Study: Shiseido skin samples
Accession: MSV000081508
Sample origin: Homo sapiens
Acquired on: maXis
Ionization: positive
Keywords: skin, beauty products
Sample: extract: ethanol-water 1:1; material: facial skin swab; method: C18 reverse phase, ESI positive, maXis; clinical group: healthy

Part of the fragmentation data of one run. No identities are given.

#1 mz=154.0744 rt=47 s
peak_mz|INTENSITY
154.0742|999
105.0382|129
132.0468|122
141.0487|97
115.9696|91
96.0342|85
151.0246|78
131.0016|77
134.0586|68
118.9929|57
106.9885|54
125.0584|49
132.0055|43
149.0009|37
109.0645|8

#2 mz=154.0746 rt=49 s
peak_mz|INTENSITY
154.0751|999
134.0600|116
105.0382|92
96.0322|63
133.0179|58
125.0530|37
115.0048|37
125.0030|35
135.0202|29
118.0962|27
151.0281|26
132.0413|25
105.0209|24
144.0248|24
87.0290|23
134.9371|21
136.1036|18
131.0002|12
134.9841|10
138.0575|8
132.1379|5

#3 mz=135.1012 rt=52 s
peak_mz|INTENSITY
135.1040|999
117.0925|874
118.0926|431
125.0017|235
77.0595|169
118.0144|71
117.1503|55

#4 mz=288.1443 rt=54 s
peak_mz|INTENSITY
154.0750|999
288.1427|608
228.1211|234
157.0840|223
242.1361|135
269.1540|127
241.0401|96
259.0474|56
270.1618|52
286.1619|52
114.0422|43
173.0440|43
111.1198|39
158.1151|37
134.0587|36
273.1665|36
243.0670|35
191.0603|34
170.1172|31
173.0911|31
224.1465|31
159.0744|29

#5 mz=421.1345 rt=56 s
peak_mz|INTENSITY
305.0491|999
287.0388|518
157.0869|501
193.0533|249
421.1356|231
211.0674|179
241.0312|133
307.1116|103
201.0015|87
375.2082|86
259.0490|86
288.0793|69
217.1089|66
329.0824|62
191.0508|61
189.0395|58
173.0442|57
209.0715|56
285.0594|54
240.1587|53
323.9638|53
183.1135|53

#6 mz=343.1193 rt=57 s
peak_mz|INTENSITY
307.1442|999
227.0361|778
209.0641|513
191.0580|431
343.1177|392
173.0464|349
326.1518|332
209.0267|310
245.0531|293
157.0794|189
130.9830|174
132.1003|166
334.1657|158
341.2717|152
305.1203|150
207.0629|140
308.1729|135
228.0409|129
306.1104|125
264.9222|117
209.0976|115
211.0652|109

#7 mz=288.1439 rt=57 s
peak_mz|INTENSITY
154.0738|999
157.0837|267
269.1561|209
288.1453|170
241.0355|65
286.1563|60
259.0552|59
96.0319|36
221.1194|34
116.0502|34
271.1691|28
251.1400|27
255.1322|25
151.0941|24
212.1041|23
160.0937|23
253.0432|23
133.0864|22
242.0437|22

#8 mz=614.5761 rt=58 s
peak_mz|INTENSITY
154.0745|999
547.5396|640
431.4539|259
361.9634|244
421.4850|239
556.5557|239
441.0740|235
501.9737|230
292.9235|225
511.2369|215
275.0010|193
454.9092|183
453.9467|176
448.8938|171
232.0847|164
549.0204|164
344.9979|161
341.9294|151
451.9515|149
167.0383|137
571.0889|137
585.0198|134

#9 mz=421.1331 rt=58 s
peak_mz|INTENSITY
305.0498|999
211.0620|809
287.0431|665
241.0371|448
421.1358|404
259.0437|270
193.0520|268
173.0481|175
306.0622|160
217.1055|159
212.0967|110
293.1175|106
151.0407|100
305.1310|93
288.9286|90
191.0604|89
368.0212|89
229.0742|86
189.0450|84
193.2352|81
324.1340|81
308.0571|78

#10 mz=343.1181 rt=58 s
peak_mz|INTENSITY
307.1424|999
227.0347|513
228.0355|249
192.0614|209
229.0771|179
209.1049|170
249.0959|154
328.1729|151
112.9973|149
209.0691|141
308.1113|133
341.2614|126
172.0363|113
210.1124|100
130.9733|93
247.0436|91
308.2592|87
209.0270|83
191.0533|79
309.1410|79
333.1836|64
322.3588|49

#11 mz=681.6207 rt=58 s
peak_mz|INTENSITY
154.0754|999
547.5302|483
307.1428|299
556.5363|130
615.0810|108
548.0192|104
557.0228|88
191.0580|86
548.5290|82
384.9075|77
354.8898|73
209.0652|57
623.7231|56
389.3987|53
677.9623|52
133.0158|52
250.9131|52
288.0388|51
498.4901|50
309.1452|49
435.9011|49
154.0522|49

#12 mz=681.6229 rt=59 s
peak_mz|INTENSITY
154.0748|999
547.5314|672
548.0256|273
307.1436|142
556.5411|136
155.0758|83
615.0992|81
189.0457|68
480.4795|62
173.0417|61
550.9506|60
151.0238|59
363.8538|54
677.9857|54
471.4155|53
414.8809|53
546.5122|52
544.9453|49
213.0601|43
557.5204|43
319.9317|40
115.0036|40

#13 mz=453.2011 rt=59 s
peak_mz|INTENSITY
319.1059|999
320.1118|209
166.9994|203
301.0988|135
434.9897|102
309.1153|99
379.0220|98
333.1035|97
354.9207|94
378.2782|88
406.9926|82
203.0301|81
281.0358|73
173.0461|72
187.0018|67
211.0623|67
406.0707|64
221.0263|62
321.0462|62
389.9686|61
293.0872|57
408.0632|47

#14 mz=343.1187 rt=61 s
peak_mz|INTENSITY
343.1220|999
307.1425|716
209.0704|614
227.0353|535
308.1418|411
191.0595|401
229.0351|297
245.0462|246
145.0855|195
233.1629|195
152.0283|172
119.0858|162
209.0221|157
207.0568|155
211.0201|148
209.0981|142
297.0323|135
121.0374|134
317.2136|134
341.1666|130
175.1195|125
297.1799|125

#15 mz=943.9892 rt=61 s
peak_mz|INTENSITY
943.9990|999
157.0818|444
812.6870|170
655.8766|147
708.8314|132
739.6754|98
722.0599|90
660.8380|89
556.8030|86
685.3153|76
877.2732|52
666.9922|36
423.2476|29
905.7086|29

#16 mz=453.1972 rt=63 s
peak_mz|INTENSITY
319.1063|999
320.1084|225
436.9728|135
189.0179|123
381.2534|99
307.1074|90
337.1289|86
413.2740|78
191.0618|77
359.0433|75
376.7783|70
321.0843|67
221.0347|59
414.8681|57
317.0988|56
233.0726|55
377.0585|53
278.8898|51
301.1107|39

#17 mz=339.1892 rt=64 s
peak_mz|INTENSITY
205.0950|999
188.0704|745
154.0799|181
313.0953|172
189.0680|166
237.0633|115
337.0969|108
281.8953|104
191.0000|96
309.1135|96
272.1657|92
339.1927|89
302.8934|80
279.0865|78
321.1100|78
190.0662|72
315.8397|70
308.9088|64

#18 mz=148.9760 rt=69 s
peak_mz|INTENSITY
114.0443|999
78.0205|274
125.0008|274
118.0098|237
147.0450|222
108.9556|204
112.9883|204
87.0408|171

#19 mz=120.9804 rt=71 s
peak_mz|INTENSITY
84.9607|999
120.9807|735
102.9724|217

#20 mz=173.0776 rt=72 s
peak_mz|INTENSITY
173.0761|999
154.0766|117
118.0437|109
113.0964|101
155.0712|97
137.0948|94
97.9894|79
92.9006|50

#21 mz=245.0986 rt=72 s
peak_mz|INTENSITY
245.1005|999
222.9438|149

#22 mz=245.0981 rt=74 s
peak_mz|INTENSITY
245.0977|999
210.9366|154
229.1166|152
223.1082|128
179.1789|126
184.9707|125
243.0841|123
173.0834|111
210.1862|103
175.0763|77
239.1513|59
105.0384|47
143.9864|26

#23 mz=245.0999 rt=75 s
peak_mz|INTENSITY
245.0972|999
227.0301|92
183.0071|84
227.0840|69
171.0297|56
171.0699|29
215.8068|22

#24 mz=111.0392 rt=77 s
peak_mz|INTENSITY
99.5298|999
98.5130|854
108.5367|409
81.5201|315
99.0125|219
79.0197|215
97.5276|212

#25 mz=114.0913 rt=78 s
peak_mz|INTENSITY
114.0924|999
114.1271|176

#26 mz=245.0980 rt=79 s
peak_mz|INTENSITY
245.0994|999
229.1763|454
146.0512|442
234.9145|418
193.0273|410
118.0843|311
200.0914|295
191.0216|279
169.0833|229
227.9614|172

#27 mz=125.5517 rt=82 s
peak_mz|INTENSITY
105.0416|999
97.0070|955
107.9521|946
88.9534|910
97.0754|787
80.9951|769
99.0038|743
114.0406|681

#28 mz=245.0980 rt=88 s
peak_mz|INTENSITY
245.1009|999
227.0320|116
109.0913|106
172.9155|97
200.0562|97
184.9949|86
131.1196|84
133.1660|33

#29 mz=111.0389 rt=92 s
peak_mz|INTENSITY
98.5116|999
99.5312|609
108.5383|421
89.5074|307
90.5246|307
74.9684|175

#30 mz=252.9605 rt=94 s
peak_mz|INTENSITY
234.9517|999
216.9430|184
235.9433|90
189.1639|85
180.9215|84
235.0168|77
85.0986|62
151.1125|62
207.0701|62
227.0517|58
99.1135|57
144.0910|55
198.9384|54
236.9534|48
166.9741|45
209.0632|41
200.9185|35
202.9433|32
234.0734|32
151.0939|28
152.9517|28

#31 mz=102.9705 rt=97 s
peak_mz|INTENSITY
84.9616|999
102.9703|366
97.0267|308
88.0271|243

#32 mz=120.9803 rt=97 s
peak_mz|INTENSITY
84.9599|999
120.9825|581
102.9714|254
88.0240|120
102.0126|106
86.9304|58
84.9821|56

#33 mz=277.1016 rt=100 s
peak_mz|INTENSITY
277.1037|999
249.0632|362
251.0873|257
258.9276|212
235.0322|169
115.0074|165
208.0326|161
236.0178|161
219.0529|159
212.9119|156
234.9465|156
157.0772|154
209.0676|154
107.0695|146
183.1324|127
194.9062|118
198.0771|116
266.9521|114
235.9593|109
219.9337|82
94.8989|34

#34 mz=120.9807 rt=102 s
peak_mz|INTENSITY
84.9603|999
102.9712|694
120.9779|185
79.0173|170
91.9912|114

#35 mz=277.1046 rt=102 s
peak_mz|INTENSITY
277.1046|999
237.0640|372
233.0640|232
249.9819|230
247.0550|196
266.9611|165
236.0749|162
219.0436|160
189.0483|158
232.9215|158
139.0318|156
191.0608|153
191.1079|144
236.9364|142
223.0233|140
252.9591|131
257.2470|122
212.9509|101
252.9832|95
259.9640|86

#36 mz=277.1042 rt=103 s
peak_mz|INTENSITY
277.1049|999
237.0683|184
191.0615|156
239.9335|156
207.0326|139
194.9159|116
275.1092|93
253.0092|92
214.9298|91
157.0830|90
181.0333|87
251.0430|81
275.1769|73
275.2542|66
235.0188|26

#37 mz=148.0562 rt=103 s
peak_mz|INTENSITY
139.0483|999
148.0547|523
113.9578|250
115.0476|191
131.0177|184
102.9863|140

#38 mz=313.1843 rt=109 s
peak_mz|INTENSITY
207.1251|999
134.0916|608
239.1485|576
89.0588|570
269.1696|505
270.9200|488
133.0824|467
101.0552|440
254.0653|440
294.9211|423
295.9614|407
226.1447|396
298.1971|380
293.1435|358
311.1177|358
287.0464|342
149.0614|331
225.2258|326
277.0957|315
129.1079|299
226.0293|293
311.2578|293

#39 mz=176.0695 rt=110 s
peak_mz|INTENSITY
176.0709|999
154.0564|176
152.0044|86
145.0492|76
129.9779|70
174.1990|64
138.9566|58
138.9976|47
128.9530|46
157.0530|46
97.0985|37
158.0288|30

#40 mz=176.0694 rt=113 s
peak_mz|INTENSITY
176.0701|999
154.0576|130
145.0539|60
132.0421|53
138.9612|45
158.9744|43
112.0283|42
126.0420|39
125.0025|31
140.9588|29
123.0439|28
158.9403|22

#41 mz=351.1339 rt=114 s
peak_mz|INTENSITY
349.1779|999
255.1493|607
307.1048|574
243.0562|528
177.0052|514
307.1433|495
174.9473|481
217.0992|476
174.0512|467
263.0870|453
227.1062|425
237.0603|415
179.0683|406
219.0525|355
304.0930|355
225.0569|350
196.9997|327
263.8998|327
113.0587|322
276.0143|322
253.8527|317
278.8512|313

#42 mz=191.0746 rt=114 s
peak_mz|INTENSITY
191.0750|999
160.0552|794
146.0277|213
169.0606|200
143.9979|186
156.9635|149
120.0167|128
147.0335|111
125.9867|97
154.9857|85
138.0481|73
111.9872|59

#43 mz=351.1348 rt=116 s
peak_mz|INTENSITY
351.1386|999
237.0670|512
349.1860|254
191.0576|169
274.9755|162
219.0831|150
307.1559|138
319.0759|126
322.9508|126
307.1042|125
219.0527|102
314.8803|99
305.1575|95
245.0747|89
270.0919|87
286.8855|87
255.0499|82
281.0916|79
347.0293|79
338.9824|78
145.0367|70
332.9161|64

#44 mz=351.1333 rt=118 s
peak_mz|INTENSITY
351.1371|999
307.1038|195
237.0627|136
277.9002|110
219.0549|77
274.9818|70
220.0576|64
253.0540|64
251.0912|60
263.0779|59
138.9674|58
175.0209|57
334.0195|57
225.0681|56
329.8928|55
255.0665|47
278.8560|46
215.0138|43
281.0835|42
163.0378|38
349.1878|38
312.9179|34

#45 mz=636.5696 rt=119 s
peak_mz|INTENSITY
176.0686|999
512.3000|155
351.1357|142
176.1243|140
429.4116|111
529.9532|88
415.9573|84
263.0746|76
406.9041|68
634.2670|62
634.8090|62
410.8517|61
518.0588|50
175.9557|35
179.0492|30
381.1433|25

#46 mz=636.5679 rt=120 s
peak_mz|INTENSITY
176.0688|999
417.6606|61
577.8290|60
504.9738|54
178.0676|53
257.0454|53
569.5111|52
512.0339|51
213.0944|50
344.9703|45
370.4513|43
351.1375|41
442.1326|41
513.2656|41
139.0401|36
141.0280|36
548.9001|36
539.0028|36
380.1425|35
408.9904|34
176.1227|21

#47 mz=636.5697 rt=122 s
peak_mz|INTENSITY
176.0701|999
263.0858|100
408.9498|81
532.9630|81
171.9077|72
453.5391|72
405.0934|69
229.1565|67
165.0564|60
351.1478|59
549.4888|51
453.7894|47
585.2643|47
430.9894|44
362.0856|41
634.3345|36
480.8015|34
526.2815|28
566.3041|27
193.9305|27
442.4848|27
464.0779|27

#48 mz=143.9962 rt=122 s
peak_mz|INTENSITY
125.9837|999
127.0027|532
120.9753|407
99.0033|263

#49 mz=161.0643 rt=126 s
peak_mz|INTENSITY
161.0642|999
139.0512|125
148.0569|28
126.0436|26
143.9932|15
117.0369|13
137.0106|10
100.9878|8
152.0564|8
89.9367|7
135.9431|7
143.0656|7
130.0453|6
147.0524|6
151.0232|6
113.0351|5
104.0325|5

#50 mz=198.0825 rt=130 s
peak_mz|INTENSITY
198.0829|999
176.0691|163
154.0563|57
163.0288|23
167.0643|22
189.0393|14
152.0599|12
123.0374|12
177.0738|12
147.0470|11
153.0470|10
145.0528|10
139.0573|10
175.8804|9
109.0977|9
193.0376|7
174.9853|7
101.0596|7
180.1330|6
187.0399|6
175.9836|6
181.0338|6

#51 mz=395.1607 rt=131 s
peak_mz|INTENSITY
395.1619|999
263.0822|109
351.1305|84
307.1043|83
393.1781|76
259.1116|62
237.0622|62
281.0832|41
374.9108|39
247.8956|38
253.1455|36
303.0738|35
267.2809|33
328.6537|33
330.0054|30
333.1236|29
233.0670|28
279.0379|27
305.0477|27
366.2267|27
268.1369|26
351.1911|26

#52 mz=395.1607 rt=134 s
peak_mz|INTENSITY
395.1642|999
351.1325|150
307.1017|144
207.0566|94
263.0799|94
126.0587|91
175.0283|86
380.4633|77
265.8472|77
254.1398|74
392.8986|71
86.0993|70
251.0774|69
219.0529|66
310.9236|65
321.8739|64
306.0888|63
328.1698|63
393.1727|60
290.1879|60
294.9794|59
333.2213|57

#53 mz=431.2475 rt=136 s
peak_mz|INTENSITY
431.2503|999
133.0866|273
163.0955|209
395.1628|125
207.1261|125
177.1094|115
119.0689|111
325.1856|99
190.1171|98
263.1528|90
189.1141|87
145.0830|76
225.1341|71
269.1643|70
387.2270|69
175.0974|65
101.0581|64
287.0387|56
416.2045|56
397.1762|54
278.1647|54
158.9613|53

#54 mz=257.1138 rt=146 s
peak_mz|INTENSITY
257.1126|999
182.0706|289
204.0835|201
226.0973|133
239.1507|71
189.0805|51
95.0839|50
124.0492|44
252.0799|43
170.0415|38
246.0726|38
218.9995|36
237.0706|33
158.1177|33
163.0317|33
193.1433|33
219.0469|33
123.0821|32
167.0648|31
207.0521|30
215.0600|29
191.9421|27

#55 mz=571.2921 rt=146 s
peak_mz|INTENSITY
205.0900|999
571.2907|781
384.2072|70
409.2769|61
390.2139|61
183.0794|60
551.2700|60
299.2096|59
449.5083|57
557.5271|53
217.0904|52
390.1966|50
413.1544|48
556.2869|45
161.0669|45
475.1508|43
548.0345|43
451.2056|42
497.1179|42
305.1230|39
533.6358|38
551.3174|38

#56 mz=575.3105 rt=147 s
peak_mz|INTENSITY
205.0903|999
390.2013|123
390.7011|42
183.0773|41
206.0937|33
207.0875|22

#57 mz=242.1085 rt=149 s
peak_mz|INTENSITY
242.1081|999
220.0973|148
176.0678|43
220.9447|21
167.0585|21
237.0614|21
134.0443|20
211.0928|20
219.0451|18
175.0715|17
207.0520|17
219.0891|17
85.0661|16
175.0288|16
198.0857|16
189.0765|14
100.9954|14
208.0614|14
235.0710|14
211.0485|13
205.1899|12
189.0424|12

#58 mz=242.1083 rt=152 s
peak_mz|INTENSITY
242.1079|999
167.0639|567
220.0984|100
145.0511|78
198.0813|69
174.0711|65
139.0546|61
189.0479|58
152.0594|57
189.0777|52
224.9848|49
195.9392|48
207.0522|48
229.0150|45
217.0364|44
226.1345|43
233.1215|42
203.0633|40
221.1273|22

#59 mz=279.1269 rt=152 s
peak_mz|INTENSITY
279.1242|999
204.0814|274
167.0640|200
219.0574|140
182.0728|132
257.1095|74
226.1050|56
86.0984|55
189.0770|53
234.9929|50
214.9601|50
233.1096|48
150.9705|47
211.0997|46
175.0642|45
189.0435|38
263.0832|36
191.0728|35
231.0557|35
154.0637|35
234.0495|35
176.0694|34

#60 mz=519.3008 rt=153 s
peak_mz|INTENSITY
519.3030|999
133.0857|266
101.0609|101
507.4902|97
483.2138|76
498.9994|74
508.0114|73
357.2069|67
517.1562|65
232.9174|60
382.4653|59
275.0144|54
251.1486|53
171.1034|51
191.0627|49
457.2595|49
377.2373|48
454.9910|47
223.0547|47
319.9340|47
338.9511|45
163.0954|43

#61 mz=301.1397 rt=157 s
peak_mz|INTENSITY
301.1409|999
226.0941|154
248.1075|136
204.0809|130
189.0756|84
160.0580|45
154.0552|37
133.0818|29
211.0886|29
176.0681|25
198.0767|25
182.0723|24
174.0718|23
233.1177|23
263.0833|23
249.0616|22
159.0745|22
126.0453|20
141.0359|20
145.0463|19
167.0664|18
84.0779|18

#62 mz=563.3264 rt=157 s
peak_mz|INTENSITY
563.3257|999
133.0859|173
145.0862|93
221.1384|64
101.0596|59
357.2050|57
134.0908|48
131.0723|44
107.0687|42
340.9765|42
239.1447|41
95.0448|39
177.1320|39
559.9904|38
560.2848|37
203.1001|36
403.0158|35
190.0948|35
208.1437|35
175.1278|34
526.9067|33
278.1745|32

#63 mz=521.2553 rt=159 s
peak_mz|INTENSITY
521.2559|999
347.1392|101
348.1385|28
507.4922|27
249.0601|20
213.0400|19
195.0301|16
459.2807|15
499.0045|14
290.2988|13
436.4328|10
519.1917|10
349.1406|9
509.2675|8
247.9334|8
197.0923|8
480.4902|8
270.1104|8
227.0777|8
361.0352|8
502.2754|8
487.7632|7
